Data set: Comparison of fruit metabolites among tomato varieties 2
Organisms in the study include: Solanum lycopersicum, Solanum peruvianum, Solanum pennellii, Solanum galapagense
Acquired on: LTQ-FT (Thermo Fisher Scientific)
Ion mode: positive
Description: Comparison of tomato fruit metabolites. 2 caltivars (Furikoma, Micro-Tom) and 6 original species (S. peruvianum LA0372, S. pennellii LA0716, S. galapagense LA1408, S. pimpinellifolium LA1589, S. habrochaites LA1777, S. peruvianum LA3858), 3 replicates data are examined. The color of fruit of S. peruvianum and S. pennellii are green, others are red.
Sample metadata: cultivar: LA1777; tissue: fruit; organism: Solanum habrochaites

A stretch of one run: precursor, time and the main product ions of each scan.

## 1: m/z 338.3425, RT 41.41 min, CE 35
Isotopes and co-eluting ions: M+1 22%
mz  rel. int.
321.2331  100
303.3737  71
212.1904  6
268.2307  5
240.2948  5
163.2111  4
184.1451  4
177.1957  3
191.2236  3
247.2636  3
156.1942  3
123.1262  3
205.2525  2
125.1488  2

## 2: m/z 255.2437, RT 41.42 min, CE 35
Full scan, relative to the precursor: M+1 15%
mz  rel. int.
237.1407  100
219.2595  26
197.2189  18
234.7945  16
227.2725  14
171.1745  13
213.1396  12
177.1422  11
164.9055  8
212.1217  8
129.0760  7
191.0564  6
144.9183  5
224.2495  5

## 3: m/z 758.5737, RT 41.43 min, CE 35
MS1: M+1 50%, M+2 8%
mz  rel. int.
573.4261  100
496.2263  94
478.3345  91
617.4216  70
501.7535  47
502.4821  40
443.2198  20
546.2968  15
465.2011  15
319.0635  14
535.5541  14
266.1750  14
726.5269  12
497.0216  11

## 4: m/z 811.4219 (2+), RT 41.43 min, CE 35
mz  rel. int.
736.7587  100
680.2584  53
737.4559  33
1165.5472  20
788.3598  17
680.9437  15
666.5323  11
722.7838  11
1222.5842  9
789.0313  9
1164.4570  9
1066.4275  7
794.0761  7
723.4082  6

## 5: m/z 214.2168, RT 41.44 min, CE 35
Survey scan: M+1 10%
mz  rel. int.
144.1406  100
88.0706  13
158.2034  5
102.0599  3

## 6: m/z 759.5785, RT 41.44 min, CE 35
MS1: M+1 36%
mz  rel. int.
465.3129  100
535.3123  98
502.5107  52
497.3425  47
503.4177  46
496.3842  37
741.1668  32
574.4578  28
479.3521  23
466.1851  18
526.4291  17
478.2978  16
728.4339  12
471.1053  9

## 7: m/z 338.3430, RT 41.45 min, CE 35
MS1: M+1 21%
mz  rel. int.
321.2866  100
303.3106  72
254.2881  8
149.1826  7
212.2261  6
226.2274  5
198.1662  5
282.2744  5
191.2470  3
111.1484  3
184.2297  3
233.2812  3
219.2485  3
151.0648  3

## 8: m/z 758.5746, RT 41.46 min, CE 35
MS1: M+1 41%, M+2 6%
mz  rel. int.
573.5647  100
496.3157  100
535.4139  83
478.4258  78
465.2464  64
502.4205  59
572.9468  52
742.9466  37
319.1205  36
501.0793  36
618.0443  33
503.3879  32
739.8913  30
579.0763  26

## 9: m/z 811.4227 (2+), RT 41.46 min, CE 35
mz  rel. int.
736.9875  100
680.3010  41
788.5873  21
680.9689  17
1165.5674  15
722.9897  14
666.1797  13
736.3362  13
793.6649  8
1222.5115  7
1166.4939  6
1066.6033  6
1164.5007  5
995.4709  5

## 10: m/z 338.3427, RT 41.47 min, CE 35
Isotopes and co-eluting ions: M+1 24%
mz  rel. int.
321.2235  100
303.3032  68
240.2197  8
268.2289  7
149.1656  5
177.2303  4
191.2256  4
198.1792  4
156.0862  3
142.1654  3
114.1305  3
128.1708  3
139.0995  3
209.1600  3

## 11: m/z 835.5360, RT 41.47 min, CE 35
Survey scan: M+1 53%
mz  rel. int.
802.9924  100
794.2454  59
753.0082  55
696.1268  41
817.2238  20
696.9944  18
753.8378  16
752.2625  13
682.0430  11
738.9799  9
794.9555  8
826.2969  7
472.3160  7
804.0048  6

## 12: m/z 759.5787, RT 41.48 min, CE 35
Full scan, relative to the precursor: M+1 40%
mz  rel. int.
535.3127  100
465.3439  94
502.3857  24
496.3627  23
536.3394  12
503.2690  11
478.2365  10
466.3682  9
597.5717  9
689.4763  8
565.1356  8
647.3321  7
620.0772  7
741.3494  6

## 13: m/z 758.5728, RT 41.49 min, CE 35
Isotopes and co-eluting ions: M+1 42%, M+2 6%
mz  rel. int.
465.3527  100
535.2925  68
496.3856  39
681.6387  31
573.4550  29
478.5048  22
502.0570  21
575.5359  14
387.4650  13
442.7515  13
607.7228  9
723.1255  9
655.4369  9
416.2000  8

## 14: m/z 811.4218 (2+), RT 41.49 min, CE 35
mz  rel. int.
737.0389  100
680.2158  44
736.3908  18
788.3430  17
666.2172  16
1165.5345  16
680.9505  14
722.9934  13
788.9633  8
1164.5018  8
794.0154  8
793.2626  7
1066.3906  7
1222.4778  7

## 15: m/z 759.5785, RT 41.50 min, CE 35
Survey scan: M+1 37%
mz  rel. int.
535.3050  100
465.3118  90
496.2552  17
478.5146  15
689.4290  12
536.3733  11
503.4596  10
502.3466  8
690.4093  8
466.4415  5
741.2242  5
638.6024  4
488.3572  3
375.2949  3

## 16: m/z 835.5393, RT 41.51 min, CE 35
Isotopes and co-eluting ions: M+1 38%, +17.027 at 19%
mz  rel. int.
803.0307  100
752.9965  57
794.2807  40
696.2531  23
697.0790  13
818.2119  13
795.1496  13
738.7272  12
817.1177  10
804.0305  10
753.9313  7
682.3256  7
780.2804  5
683.0394  5

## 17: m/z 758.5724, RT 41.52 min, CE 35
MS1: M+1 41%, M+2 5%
mz  rel. int.
535.3422  100
502.4710  48
465.2027  47
573.6273  36
740.6850  25
496.3150  23
563.6121  18
714.5123  17
478.2850  14
701.1491  12
572.8052  11
497.3062  11
281.2001  8
645.4536  7

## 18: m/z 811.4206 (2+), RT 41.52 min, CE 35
mz  rel. int.
736.7477  100
680.2451  53
737.4735  33
788.5336  21
1165.5542  19
666.3835  16
680.9843  16
793.7394  11
722.7544  11
728.1724  9
1164.4811  7
1066.5417  7
1166.5382  7
1222.4706  7

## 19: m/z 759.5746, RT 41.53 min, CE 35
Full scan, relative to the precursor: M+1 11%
mz  rel. int.
535.2791  100
465.2023  89
536.3541  17
689.2764  15
496.2910  9
466.2749  8
479.2923  7
502.3080  6
593.3170  6
690.6192  4
661.4987  3
633.4370  3
497.1812  3
631.5286  3

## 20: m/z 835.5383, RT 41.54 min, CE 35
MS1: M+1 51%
mz  rel. int.
802.8847  100
753.1061  56
794.3585  55
696.2221  48
803.5696  29
697.0049  17
817.3950  16
738.7472  12
818.2114  9
682.2028  9
795.5756  7
745.1076  6
808.2333  6
472.4586  6

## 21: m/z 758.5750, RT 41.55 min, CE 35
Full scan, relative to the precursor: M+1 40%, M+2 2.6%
mz  rel. int.
535.3199  100
465.1282  66
573.4135  31
496.3195  17
478.0915  14
689.3962  12
722.6618  10
502.4754  9
688.4139  8
617.6776  6
500.5114  6
740.1572  6
631.2833  6
520.3976  6

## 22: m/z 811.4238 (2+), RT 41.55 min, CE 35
mz  rel. int.
736.8418  100
680.2276  52
737.5883  25
788.4693  22
1165.5541  20
666.3812  16
681.0499  16
722.9571  16
1164.4392  7
1222.4829  7
794.0153  7
1066.4731  6
1166.5317  6
793.2981  5

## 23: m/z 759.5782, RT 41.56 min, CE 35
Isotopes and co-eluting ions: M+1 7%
mz  rel. int.
535.3638  100
465.3411  66
502.3201  6
536.2916  4
497.1916  4
503.4076  3
496.3921  3
741.4495  3
466.1857  3
478.3015  3
689.3652  3
621.4410  2

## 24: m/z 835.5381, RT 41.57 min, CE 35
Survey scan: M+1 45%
mz  rel. int.
803.0781  100
696.3326  59
752.7878  47
794.1474  43
753.5878  18
817.1522  15
738.8427  14
683.3013  14
795.0864  13
817.9409  10
682.3691  7
803.9750  6
821.2682  6
743.6545  6

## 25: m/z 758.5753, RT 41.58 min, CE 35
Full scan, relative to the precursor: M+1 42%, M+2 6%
mz  rel. int.
535.2967  100
465.2371  83
502.3658  37
573.6276  22
570.0930  16
496.5782  12
689.6497  9
617.2905  8
478.4723  8
622.1611  7
660.5025  7
528.8983  6
317.2483  4
546.1282  3

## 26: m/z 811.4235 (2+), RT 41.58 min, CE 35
mz  rel. int.
736.7520  100
680.3751  58
737.4821  32
1165.4976  18
788.3231  15
722.8067  10
793.6194  10
666.5765  9
1066.4552  8
1222.5712  8
1164.4744  7
728.1100  7
1166.4285  6
788.9715  6

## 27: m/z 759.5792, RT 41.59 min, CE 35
mz  rel. int.
535.3338  100
465.2659  73
536.3254  14
496.8395  10
466.2988  8
620.3784  6
689.2094  6
334.3601  5
479.2601  4
503.2662  4
741.0266  4
523.1414  3
532.3677  3
417.2656  3

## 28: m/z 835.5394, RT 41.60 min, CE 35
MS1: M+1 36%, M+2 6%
mz  rel. int.
752.7458  100
696.3136  100
803.4810  86
802.8489  82
794.2817  80
817.5863  42
682.2668  28
739.0227  23
753.5786  19
825.5086  16
795.1550  16
821.0071  15
744.4949  11
812.4896  10

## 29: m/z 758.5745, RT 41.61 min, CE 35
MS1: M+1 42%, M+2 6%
mz  rel. int.
535.3426  100
465.2546  50
478.3577  43
496.2290  29
520.2734  19
502.0586  19
259.0214  12
617.3452  11
689.4650  10
740.1414  9
275.1843  8
578.8643  8
524.4262  7
727.3779  6

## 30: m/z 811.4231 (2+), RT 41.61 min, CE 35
mz  rel. int.
736.7358  100
680.3743  55
737.5804  33
1165.4938  15
722.7787  15
788.2746  14
793.7084  11
666.2083  9
789.0662  9
1066.4895  9
1164.4762  8
1222.6045  7
802.1794  6
723.5346  5
